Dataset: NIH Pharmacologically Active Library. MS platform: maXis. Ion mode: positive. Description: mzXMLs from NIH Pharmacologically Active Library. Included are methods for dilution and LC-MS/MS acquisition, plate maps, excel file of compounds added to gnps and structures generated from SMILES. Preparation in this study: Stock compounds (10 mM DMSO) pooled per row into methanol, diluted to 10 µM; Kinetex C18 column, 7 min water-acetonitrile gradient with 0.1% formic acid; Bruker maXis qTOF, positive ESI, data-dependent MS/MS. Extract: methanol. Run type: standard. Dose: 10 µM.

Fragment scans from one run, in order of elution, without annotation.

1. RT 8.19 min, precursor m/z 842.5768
- MAJOR [over 40%]: 610.4045 / 842.5744
- MODERATE [10 to 40%]: 173.0178 / 199.0771 / 217.1883 / 225.0785 / 227.1526 / 228.1526 / 246.1408 / 252.1410 / 254.1518 / 272.1535 / 282.1432 / 302.1591 / 346.1680 / 359.1926 / 364.1700 / 499.2835 / 501.3967 / 503.3298 / 503.4387 / 509.2964 / 510.3309 / 548.2828 / 670.4029 / 671.4462 / 722.5425 / 723.5426

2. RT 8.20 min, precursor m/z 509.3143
- MAJOR [over 40%]: 509.3108
- MODERATE [10 to 40%]: 107.0850 / 109.0984 / 119.0879 / 125.9810 / 137.0951 / 140.1367 / 174.1270 / 176.0020 / 195.1122 / 219.1374 / 232.1685 / 268.2558 / 285.8211 / 302.1522 / 318.7834 / 343.9378 / 347.8022 / 348.2217 / 407.0436 / 430.4932 / 441.2943 / 466.3357 / 473.3202 / 484.4570 / 489.3098 / 506.5635 / 507.3235

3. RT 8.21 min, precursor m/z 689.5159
- MAJOR [over 40%]: 689.5164
- MODERATE [10 to 40%]: 686.4387
- MINOR [up to 10%]: 123.0406 / 198.1823 / 200.9518 / 210.0269 / 217.9428 / 230.1290 / 233.1764 / 254.1519 / 258.1880 / 281.0463 / 300.0765 / 357.0759 / 374.0968 / 374.8209 / 409.3357 / 418.2466 / 429.2594 / 475.3966 / 498.3279 / 548.3201 / 559.3742 / 594.3525 / 675.0148 / 685.4538 / 687.6910 / 687.9103

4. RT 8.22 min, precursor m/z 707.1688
- MAJOR [over 40%]: 707.1660
- MODERATE [10 to 40%]: 129.0035 / 201.1719 / 209.0272 / 223.0670 / 225.0576 / 245.1520 / 265.9658 / 267.0185 / 289.2805 / 298.0733 / 300.0317 / 300.0800 / 301.0615 / 336.2207 / 344.0241 / 357.0657 / 361.0207 / 372.0901 / 437.2882 / 445.2822 / 461.4061 / 483.3756 / 488.2845 / 494.3860 / 583.3602 / 661.4579 / 705.4852

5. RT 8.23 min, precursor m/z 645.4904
- MAJOR [over 40%]: 645.4931
- MINOR [up to 10%]: 123.1179 / 133.0863 / 147.1010 / 179.1182 / 190.1648 / 193.1168 / 209.1535 / 227.1286 / 251.1654 / 262.9170 / 294.9340 / 309.2021 / 350.1222 / 371.1117 / 375.2295 / 387.2411 / 433.2728 / 463.2420 / 497.3914 / 545.3647 / 598.3867 / 607.8840 / 641.9236 / 642.5629 / 642.9307 / 643.4195 / 643.9057

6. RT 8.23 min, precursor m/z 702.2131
- MAJOR [over 40%]: 149.0379 / 161.1266 / 183.0311 / 223.0637 / 224.0675 / 225.0426 / 250.0343 / 267.0013 / 281.0520 / 284.0037 / 285.0164 / 298.0870 / 299.0616 / 341.0170 / 355.0670 / 356.0833 / 357.0646 / 359.0243 / 361.0269 / 698.4429 / 700.6644
- MODERATE [10 to 40%]: 158.9688 / 195.0594 / 243.0375 / 302.0519 / 333.0698 / 349.2587 / 668.9216

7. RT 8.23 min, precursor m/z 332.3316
- MAJOR [over 40%]: 240.2636 / 320.1502 / 332.3351
- MODERATE [10 to 40%]: 91.0577 / 133.0771 / 148.1069 / 148.1263 / 170.0904 / 185.1293 / 196.1171 / 202.0565 / 207.1237 / 211.0926 / 218.0839 / 228.1316 / 231.1053 / 232.1594 / 241.2690 / 255.0952 / 271.2731 / 274.1819 / 301.1912 / 315.1521 / 315.1768 / 330.1956 / 330.2732
- MINOR [up to 10%]: 128.0603 / 233.0853

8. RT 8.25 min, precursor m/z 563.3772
- MAJOR [over 40%]: 561.3663 / 561.3807 / 561.3976 / 563.3724
- MODERATE [10 to 40%]: 111.1211 / 184.8938 / 198.1095 / 209.8395 / 215.1283 / 248.0932 / 263.1075 / 265.1971 / 273.1712 / 281.2901 / 282.2890 / 347.1752 / 371.0389 / 430.8114 / 437.2258 / 450.2773 / 506.4919 / 519.3746 / 521.3746 / 523.3761 / 543.3959 / 560.4099 / 561.0703 / 561.3154

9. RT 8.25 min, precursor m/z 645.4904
- MAJOR [over 40%]: 645.4907
- MODERATE [10 to 40%]: 53.0800 / 124.1225 / 151.1281 / 155.9593 / 158.9638 / 177.0915 / 197.1247 / 202.1301 / 217.1855 / 223.1627 / 231.0599 / 252.8685 / 340.3595 / 357.3054 / 434.0852 / 480.7755 / 481.2513 / 489.3055 / 549.3881 / 561.4003 / 599.3853 / 641.6603 / 642.3865 / 642.4370 / 642.9263 / 643.5228 / 643.5837

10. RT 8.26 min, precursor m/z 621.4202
- MAJOR [over 40%]: 621.4183
- MODERATE [10 to 40%]: 107.0871 / 122.0975 / 164.1497 / 253.8792 / 311.2963 / 395.1773 / 463.3535 / 578.4290 / 580.5323 / 616.0474 / 616.4772 / 617.4734 / 618.5594 / 619.3871 / 619.4350
- MINOR [up to 10%]: 121.0967 / 138.1342 / 195.0706 / 208.1534 / 301.2050 / 340.3484 / 375.2411 / 487.3044 / 517.2811 / 518.3635 / 618.4235 / 619.5031

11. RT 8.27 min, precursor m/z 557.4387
- MAJOR [over 40%]: 557.4355
- MINOR [up to 10%]: 106.0680 / 119.0836 / 123.1179 / 132.9853 / 154.0167 / 162.1109 / 184.8938 / 185.9399 / 205.1093 / 223.0468 / 225.0398 / 226.0291 / 226.9547 / 278.7654 / 288.1612 / 292.1685 / 314.1953 / 385.2619 / 392.0223 / 462.1718 / 548.3109 / 554.3654 / 554.4894 / 554.5678 / 555.1082 / 555.3380 / 555.3832

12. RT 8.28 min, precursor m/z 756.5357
- MAJOR [over 40%]: 320.1426 / 756.5367
- MODERATE [10 to 40%]: 137.0625 / 147.0696 / 148.0682 / 149.0567 / 155.1823 / 173.1357 / 221.0884 / 256.1427 / 274.1411 / 281.0468 / 281.2700 / 281.9279 / 284.1111 / 299.0678 / 309.2091 / 340.3998 / 341.0224 / 356.0763 / 359.0312 / 360.1390 / 472.2572 / 614.3886 / 624.2004 / 629.3727 / 644.4095 / 696.5106
